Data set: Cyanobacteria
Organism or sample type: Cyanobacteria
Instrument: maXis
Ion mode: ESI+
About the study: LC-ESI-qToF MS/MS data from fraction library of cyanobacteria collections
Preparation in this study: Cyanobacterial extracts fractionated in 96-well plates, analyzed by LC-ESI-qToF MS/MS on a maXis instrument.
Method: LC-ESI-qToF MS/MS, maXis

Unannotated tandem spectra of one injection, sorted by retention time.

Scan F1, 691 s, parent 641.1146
> (639.403, 100.0)
> (164.922, 31.3)
> (373.283, 29.4)
> (226.952, 22.2)
> (636.921, 21.8)
> (638.675, 21.8)
> (388.307, 21.4)
> (287.156, 21.0)
> (606.913, 19.1)
> (275.192, 18.3)
> (374.266, 17.9)
> (174.951, 17.5)
> (311.927, 17.5)
> (541.473, 17.5)

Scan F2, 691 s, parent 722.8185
> (685.434, 100.0)
> (719.598, 37.8)
> (632.530, 33.8)
> (631.521, 26.2)
> (486.414, 23.3)
> (686.437, 18.4)
> (719.822, 18.2)
> (226.950, 18.0)
> (460.402, 13.1)
> (158.960, 12.9)
> (645.564, 12.7)
> (633.537, 12.4)
> (487.403, 12.0)
> (720.815, 11.1)

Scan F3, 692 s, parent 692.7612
> (460.397, 100.0)
> (158.962, 30.7)
> (226.948, 29.5)
> (461.400, 23.3)
> (605.510, 21.9)
> (618.544, 18.9)
> (690.528, 18.4)
> (690.778, 17.7)
> (430.902, 17.2)
> (606.523, 16.7)
> (647.565, 16.2)
> (556.855, 14.2)
> (105.959, 14.0)
> (690.632, 14.0)

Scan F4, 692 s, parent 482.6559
> (480.546, 100.0)
> (480.515, 96.9)
> (226.950, 29.6)
> (123.117, 23.5)
> (276.111, 21.9)
> (254.281, 20.8)
> (442.360, 19.2)
> (450.237, 18.5)
> (142.941, 18.1)
> (480.314, 18.1)
> (241.267, 17.7)
> (284.287, 17.7)
> (263.128, 17.3)
> (447.070, 17.3)

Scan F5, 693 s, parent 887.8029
> (226.949, 100.0)
> (362.927, 41.1)
> (659.362, 39.1)
> (631.334, 35.1)
> (644.546, 32.2)
> (660.355, 32.2)
> (206.168, 31.7)
> (611.260, 29.7)
> (158.964, 26.7)
> (787.337, 25.7)
> (430.922, 24.8)
> (616.885, 21.3)
> (632.327, 21.3)
> (820.872, 21.3)

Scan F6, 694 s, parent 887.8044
> (226.951, 100.0)
> (631.330, 63.6)
> (498.919, 35.0)
> (523.602, 32.9)
> (659.354, 28.2)
> (632.337, 26.5)
> (660.371, 25.2)
> (808.016, 23.5)
> (883.647, 23.5)
> (884.833, 23.5)
> (580.388, 22.6)
> (467.511, 21.4)
> (469.932, 20.9)
> (456.307, 20.5)

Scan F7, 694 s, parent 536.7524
> (533.835, 100.0)
> (494.523, 98.7)
> (336.921, 94.8)
> (284.287, 91.0)
> (142.939, 88.4)
> (226.981, 70.5)
> (284.338, 69.2)
> (534.593, 69.2)
> (534.553, 66.7)
> (121.064, 65.4)
> (125.025, 64.1)
> (158.967, 64.1)
> (298.348, 60.2)
> (533.323, 59.0)

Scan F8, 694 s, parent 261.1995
> (250.206, 100.0)
> (178.999, 98.2)
> (242.149, 82.5)
> (225.153, 79.0)
> (259.173, 77.2)
> (233.896, 73.7)
> (259.148, 71.9)
> (259.289, 70.2)
> (68.997, 68.4)
> (190.938, 68.4)
> (259.079, 61.4)
> (259.114, 45.6)

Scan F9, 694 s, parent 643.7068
> (640.439, 100.0)
> (373.283, 87.0)
> (640.944, 85.7)
> (387.290, 67.3)
> (641.464, 53.0)
> (283.263, 46.3)
> (516.819, 40.8)
> (525.289, 34.7)
> (641.961, 34.7)
> (144.104, 34.0)
> (275.206, 33.3)
> (226.952, 32.6)
> (235.004, 32.6)
> (503.816, 32.0)

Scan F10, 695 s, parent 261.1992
> (190.982, 100.0)
> (259.026, 100.0)
> (200.108, 76.9)
> (151.934, 71.2)

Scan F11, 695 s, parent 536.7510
> (142.939, 100.0)
> (494.528, 94.0)
> (471.797, 66.4)
> (284.330, 63.8)
> (492.538, 60.4)
> (270.319, 57.8)
> (534.615, 56.1)
> (533.838, 53.5)
> (534.559, 53.5)
> (338.346, 50.9)
> (533.337, 46.6)
> (157.101, 45.7)
> (518.503, 45.7)
> (268.301, 42.2)

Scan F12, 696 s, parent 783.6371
> (226.948, 100.0)
> (718.593, 59.8)
> (556.230, 47.4)
> (781.526, 46.3)
> (555.223, 41.6)
> (716.568, 38.3)
> (430.910, 37.6)
> (780.694, 27.7)
> (631.526, 27.0)
> (649.451, 24.8)
> (719.692, 23.7)
> (781.598, 23.7)
> (270.986, 23.0)
> (697.527, 22.6)
